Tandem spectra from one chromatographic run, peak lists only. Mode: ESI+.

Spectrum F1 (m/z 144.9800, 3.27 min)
121.9662 (rel. 100); 62.9294 (rel. 17); 144.9821 (rel. 14); 103.9556 (rel. 12).

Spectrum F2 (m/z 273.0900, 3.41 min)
174.1008 (rel. 100); 231.1219 (rel. 93); 110.1367 (rel. 88); 134.0531 (rel. 84); 198.2151 (rel. 82); 64.9776 (rel. 77); 59.0401 (rel. 71).

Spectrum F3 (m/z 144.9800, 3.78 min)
121.9661 (rel. 100); 62.9294 (rel. 17); 144.9822 (rel. 13); 103.9555 (rel. 12); 120.9651 (rel. 2).

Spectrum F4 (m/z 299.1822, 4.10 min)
299.1825 (rel. 100); 253.1771 (rel. 16); 162.9982 (rel. 14); 90.8636 (rel. 3); 55.0146 (rel. 2).

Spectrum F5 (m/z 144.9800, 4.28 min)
121.9661 (rel. 100); 62.9294 (rel. 18); 144.9821 (rel. 12); 103.9555 (rel. 12).

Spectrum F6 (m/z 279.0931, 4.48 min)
279.0925 (rel. 100); 219.0565 (rel. 24); 90.9768 (rel. 4); 202.1926 (rel. 3); 159.0341 (rel. 3); 244.7487 (rel. 3).

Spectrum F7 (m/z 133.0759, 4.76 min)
89.0020 (rel. 100); 98.0072 (rel. 70); 133.0759 (rel. 55); 117.9594 (rel. 28); 90.0008 (rel. 23); 99.0058 (rel. 14); 88.0043 (rel. 14); 110.0598 (rel. 14); 112.0178 (rel. 11); 100.0139 (rel. 7); 118.9675 (rel. 7); 101.0110 (rel. 4); 107.0129 (rel. 4); 79.9967 (rel. 3); 97.0094 (rel. 3); 115.9641 (rel. 3); 91.0542 (rel. 2); 119.9570 (rel. 2).

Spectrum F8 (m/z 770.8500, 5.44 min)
226.9517 (rel. 100); 158.9637 (rel. 79); 90.9767 (rel. 68); 362.9271 (rel. 13); 563.3708 (rel. 8); 217.7691 (rel. 8); 409.0682 (rel. 8); 714.8735 (rel. 8); 567.3081 (rel. 7); 73.0928 (rel. 7); 64.0234 (rel. 7); 71.0857 (rel. 7); 171.1417 (rel. 7); 56.9527 (rel. 6).

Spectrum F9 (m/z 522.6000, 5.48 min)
522.5956 (rel. 100); 71.0858 (rel. 11); 57.0704 (rel. 8); 110.9626 (rel. 6); 95.0856 (rel. 6); 236.0320 (rel. 6); 153.8820 (rel. 5); 59.9927 (rel. 4).

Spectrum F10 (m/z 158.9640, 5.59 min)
90.9766 (rel. 100); 102.0913 (rel. 11); 57.0703 (rel. 3).

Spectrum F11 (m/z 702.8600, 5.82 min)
226.9515 (rel. 100); 158.9641 (rel. 64); 90.9766 (rel. 54); 362.9259 (rel. 13); 294.9379 (rel. 5).

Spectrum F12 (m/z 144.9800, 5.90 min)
121.9661 (rel. 100); 62.9294 (rel. 17); 103.9555 (rel. 12); 144.9821 (rel. 11); 85.0397 (rel. 2).

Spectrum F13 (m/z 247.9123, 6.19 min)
124.0867 (rel. 100); 84.9598 (rel. 34); 242.9080 (rel. 11); 182.9551 (rel. 9); 143.9963 (rel. 7); 158.9753 (rel. 7); 72.0905 (rel. 6).

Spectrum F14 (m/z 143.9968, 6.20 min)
79.0180 (rel. 100); 88.0231 (rel. 31); 70.0128 (rel. 27); 56.9652 (rel. 12); 84.9597 (rel. 5); 121.9660 (rel. 4); 61.0076 (rel. 2); 60.9580 (rel. 2); 102.0337 (rel. 2).

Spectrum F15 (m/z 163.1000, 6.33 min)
100.0243 (rel. 100); 118.0349 (rel. 37); 163.0977 (rel. 26); 82.0139 (rel. 18); 140.0297 (rel. 18); 121.9577 (rel. 13); 123.0402 (rel. 13); 141.0506 (rel. 5); 140.9724 (rel. 4); 122.0710 (rel. 3); 139.9823 (rel. 3); 139.9678 (rel. 3).

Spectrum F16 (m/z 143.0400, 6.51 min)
79.0180 (rel. 100); 88.0231 (rel. 43); 120.0235 (rel. 35); 70.0128 (rel. 20); 84.9597 (rel. 14); 56.9652 (rel. 8); 97.0076 (rel. 7); 102.0129 (rel. 3); 60.9580 (rel. 3); 102.9702 (rel. 3); 102.0337 (rel. 2).

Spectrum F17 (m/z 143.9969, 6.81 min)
84.9598 (rel. 100); 122.0192 (rel. 57); 120.0236 (rel. 51); 79.0180 (rel. 26); 102.9703 (rel. 18); 88.0232 (rel. 15); 97.0076 (rel. 14); 120.9808 (rel. 7); 70.0129 (rel. 5); 56.9653 (rel. 4); 102.0130 (rel. 4); 78.9972 (rel. 4); 121.9662 (rel. 3); 121.0274 (rel. 2).

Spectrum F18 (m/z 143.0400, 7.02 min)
120.0236 (rel. 100); 84.9598 (rel. 96); 79.0180 (rel. 27); 102.9702 (rel. 19); 97.0076 (rel. 19); 88.0232 (rel. 14); 102.0130 (rel. 7); 78.9971 (rel. 6); 120.9808 (rel. 6); 70.0128 (rel. 4); 56.9653 (rel. 3); 143.0399 (rel. 2); 125.9860 (rel. 2); 60.9866 (rel. 2).

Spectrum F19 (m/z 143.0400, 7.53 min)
120.0237 (rel. 100); 84.9598 (rel. 97); 79.0181 (rel. 41); 88.0233 (rel. 20); 102.9703 (rel. 18); 97.0076 (rel. 16); 102.0129 (rel. 8); 70.0129 (rel. 6); 120.9809 (rel. 6); 56.9653 (rel. 4); 78.9972 (rel. 4); 72.9375 (rel. 2).

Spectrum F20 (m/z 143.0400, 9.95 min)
120.0237 (rel. 100); 84.9599 (rel. 79); 79.0181 (rel. 51); 88.0233 (rel. 28); 97.0077 (rel. 17); 102.9703 (rel. 14); 70.0129 (rel. 9); 102.0131 (rel. 8); 78.9973 (rel. 5); 56.9653 (rel. 5); 120.9808 (rel. 5); 60.9582 (rel. 4); 72.9374 (rel. 3); 143.0396 (rel. 3); 60.9870 (rel. 2); 113.9638 (rel. 2).

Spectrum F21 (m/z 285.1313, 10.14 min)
285.1307 (rel. 100); 70.0654 (rel. 21); 183.1493 (rel. 15); 211.1443 (rel. 3).

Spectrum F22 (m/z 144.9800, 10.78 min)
121.9662 (rel. 100); 62.9295 (rel. 17); 103.9556 (rel. 13); 144.9822 (rel. 12).

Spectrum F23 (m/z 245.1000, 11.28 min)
245.1006 (rel. 100); 204.0744 (rel. 12); 162.1030 (rel. 7); 171.0443 (rel. 6); 127.0063 (rel. 6); 100.1237 (rel. 5).

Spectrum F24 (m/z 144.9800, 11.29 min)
121.9662 (rel. 100); 62.9295 (rel. 18); 144.9821 (rel. 12); 103.9555 (rel. 12).

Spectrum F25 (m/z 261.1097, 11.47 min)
261.1086 (rel. 100); 90.9768 (rel. 21); 111.8516 (rel. 20).

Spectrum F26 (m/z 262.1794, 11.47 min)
262.1803 (rel. 100); 58.0657 (rel. 11).

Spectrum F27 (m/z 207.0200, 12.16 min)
115.9642 (rel. 100); 133.9747 (rel. 30); 184.0017 (rel. 12); 156.9909 (rel. 10); 165.1136 (rel. 9); 165.9911 (rel. 7); 116.9729 (rel. 5); 148.0871 (rel. 3); 166.0975 (rel. 3); 116.0530 (rel. 2); 83.0606 (rel. 2); 207.0179 (rel. 2).

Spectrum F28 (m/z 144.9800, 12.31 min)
121.9662 (rel. 100); 62.9295 (rel. 19); 144.9822 (rel. 13); 103.9556 (rel. 12); 120.9648 (rel. 2).

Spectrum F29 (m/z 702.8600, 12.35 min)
226.9522 (rel. 100); 158.9644 (rel. 74); 90.9767 (rel. 51); 567.0239 (rel. 8); 494.8524 (rel. 7); 59.9151 (rel. 7); 69.0570 (rel. 6).

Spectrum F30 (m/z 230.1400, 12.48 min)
230.1420 (rel. 100); 148.0865 (rel. 11); 189.1129 (rel. 11); 188.1172 (rel. 6); 172.0868 (rel. 6); 58.0658 (rel. 4).

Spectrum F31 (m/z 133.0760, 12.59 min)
89.0021 (rel. 100); 98.0073 (rel. 61); 133.0760 (rel. 29); 117.9596 (rel. 25); 90.0008 (rel. 16); 112.0180 (rel. 11); 88.0043 (rel. 11); 99.0059 (rel. 9); 101.0109 (rel. 5); 118.9677 (rel. 5); 110.0601 (rel. 5); 107.0126 (rel. 5); 100.0139 (rel. 4); 119.9574 (rel. 4); 97.0096 (rel. 2).

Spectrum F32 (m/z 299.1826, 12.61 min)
299.1824 (rel. 100); 162.9980 (rel. 10); 253.1780 (rel. 10).

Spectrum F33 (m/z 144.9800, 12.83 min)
121.9662 (rel. 100); 62.9295 (rel. 16); 103.9556 (rel. 13); 144.9822 (rel. 12).

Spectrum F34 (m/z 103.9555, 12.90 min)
59.0608 (rel. 100); 75.0999 (rel. 57); 58.0657 (rel. 37); 60.0813 (rel. 26).

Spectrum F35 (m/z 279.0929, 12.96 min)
279.0935 (rel. 100); 219.0568 (rel. 24); 80.0173 (rel. 6); 60.9634 (rel. 6); 145.0060 (rel. 5).

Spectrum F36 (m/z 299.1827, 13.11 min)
299.1827 (rel. 100); 253.1777 (rel. 11); 162.9979 (rel. 10); 90.9768 (rel. 2); 278.8882 (rel. 2).

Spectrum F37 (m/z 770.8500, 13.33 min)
226.9512 (rel. 100); 158.9640 (rel. 79); 90.9766 (rel. 53); 95.0855 (rel. 9); 362.9285 (rel. 8); 251.0157 (rel. 7); 147.9895 (rel. 6); 153.8781 (rel. 6); 351.1519 (rel. 6); 330.2113 (rel. 6); 147.0311 (rel. 5); 57.0704 (rel. 5).

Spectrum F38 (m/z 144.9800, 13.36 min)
121.9662 (rel. 100); 62.9294 (rel. 17); 144.9821 (rel. 12); 103.9555 (rel. 11).

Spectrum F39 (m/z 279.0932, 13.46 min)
279.0931 (rel. 100); 219.0572 (rel. 22); 90.9766 (rel. 4); 93.9696 (rel. 4); 105.1144 (rel. 3).

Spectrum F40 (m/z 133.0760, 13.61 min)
89.0020 (rel. 100); 98.0072 (rel. 69); 133.0760 (rel. 52); 117.9595 (rel. 28); 90.0007 (rel. 15); 99.0058 (rel. 13); 88.0042 (rel. 10); 110.0599 (rel. 10); 112.0180 (rel. 9); 118.9672 (rel. 7); 97.0097 (rel. 3); 101.0114 (rel. 3); 119.9569 (rel. 2); 115.9642 (rel. 2); 79.9968 (rel. 2).

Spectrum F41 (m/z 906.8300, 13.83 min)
226.9516 (rel. 100); 158.9641 (rel. 51); 90.9766 (rel. 44); 362.9267 (rel. 15); 430.9123 (rel. 11).

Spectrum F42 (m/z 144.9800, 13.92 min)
121.9661 (rel. 100); 62.9294 (rel. 18); 103.9555 (rel. 11); 144.9821 (rel. 11).

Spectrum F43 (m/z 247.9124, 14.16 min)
124.0869 (rel. 100); 84.9598 (rel. 25); 242.9070 (rel. 24); 193.8233 (rel. 6); 190.1875 (rel. 6); 215.1560 (rel. 6); 78.9228 (rel. 6); 141.0364 (rel. 5).

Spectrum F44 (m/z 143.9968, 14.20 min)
79.0180 (rel. 100); 88.0232 (rel. 31); 70.0128 (rel. 28); 56.9652 (rel. 12); 84.9597 (rel. 4); 121.9661 (rel. 4); 102.0337 (rel. 3); 61.0077 (rel. 2); 60.9580 (rel. 2).

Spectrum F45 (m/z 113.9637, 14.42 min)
71.0294 (rel. 100); 72.9374 (rel. 65); 90.9477 (rel. 23); 80.0345 (rel. 20); 91.0011 (rel. 18); 113.9637 (rel. 9); 71.9522 (rel. 8); 91.9996 (rel. 5); 100.0245 (rel. 5); 62.0241 (rel. 4); 108.9585 (rel. 4); 68.0499 (rel. 4); 70.0654 (rel. 4); 81.9960 (rel. 3); 71.9405 (rel. 2); 72.0447 (rel. 2); 72.0810 (rel. 2); 67.0547 (rel. 2).

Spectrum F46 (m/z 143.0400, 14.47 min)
79.0180 (rel. 100); 88.0232 (rel. 46); 120.0236 (rel. 36); 70.0128 (rel. 22); 84.9598 (rel. 18); 56.9653 (rel. 11); 97.0076 (rel. 8); 60.9581 (rel. 5); 102.0130 (rel. 4); 102.9704 (rel. 3).

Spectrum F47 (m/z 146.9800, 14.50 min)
123.9644 (rel. 100); 124.0149 (rel. 89); 122.0194 (rel. 43); 123.0228 (rel. 28); 118.0650 (rel. 17); 97.0076 (rel. 16); 64.9276 (rel. 15); 64.9550 (rel. 11); 142.0256 (rel. 11); 105.9538 (rel. 10); 128.9505 (rel. 9); 88.9526 (rel. 8); 146.9804 (rel. 8); 120.0236 (rel. 4); 121.9659 (rel. 3); 83.0126 (rel. 3); 130.0080 (rel. 3); 104.9076 (rel. 3); 84.0443 (rel. 2); 78.9971 (rel. 2); 119.0685 (rel. 2); 102.9896 (rel. 2).

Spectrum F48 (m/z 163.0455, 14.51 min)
100.0242 (rel. 100); 140.0296 (rel. 70); 163.0461 (rel. 42); 118.0349 (rel. 36); 139.9820 (rel. 26); 82.0140 (rel. 16); 84.9598 (rel. 12); 140.9720 (rel. 12); 116.9662 (rel. 10); 121.9575 (rel. 9); 123.0404 (rel. 9); 122.0193 (rel. 6); 141.0507 (rel. 3); 80.9452 (rel. 3); 98.9556 (rel. 2); 122.0711 (rel. 2); 141.0249 (rel. 2); 121.0647 (rel. 2).

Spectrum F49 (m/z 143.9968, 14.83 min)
84.9598 (rel. 100); 122.0192 (rel. 55); 120.0235 (rel. 42); 79.0180 (rel. 36); 102.9702 (rel. 20); 88.0232 (rel. 15); 97.0076 (rel. 13); 120.9807 (rel. 6); 70.0128 (rel. 6); 56.9652 (rel. 5); 102.0130 (rel. 4); 121.9662 (rel. 3); 78.9971 (rel. 2).

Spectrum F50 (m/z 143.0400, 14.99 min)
120.0236 (rel. 100); 84.9598 (rel. 100); 79.0180 (rel. 30); 97.0076 (rel. 19); 102.9702 (rel. 18); 88.0232 (rel. 16); 102.0129 (rel. 8); 120.9808 (rel. 7); 70.0129 (rel. 5); 78.9972 (rel. 5); 56.9652 (rel. 4); 125.9861 (rel. 2).

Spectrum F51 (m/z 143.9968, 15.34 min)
84.9598 (rel. 100); 122.0192 (rel. 45); 120.0235 (rel. 34); 102.9702 (rel. 18); 79.0180 (rel. 13); 97.0076 (rel. 10); 88.0232 (rel. 8); 120.9808 (rel. 6); 102.0130 (rel. 3); 56.9652 (rel. 3); 78.9972 (rel. 2); 70.0128 (rel. 2).

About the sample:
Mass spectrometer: Q Exactive
Method: C18 RP-UHPLC positive, Q Exactive
Run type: blank
Dataset: cheese cultures - Jan 2018
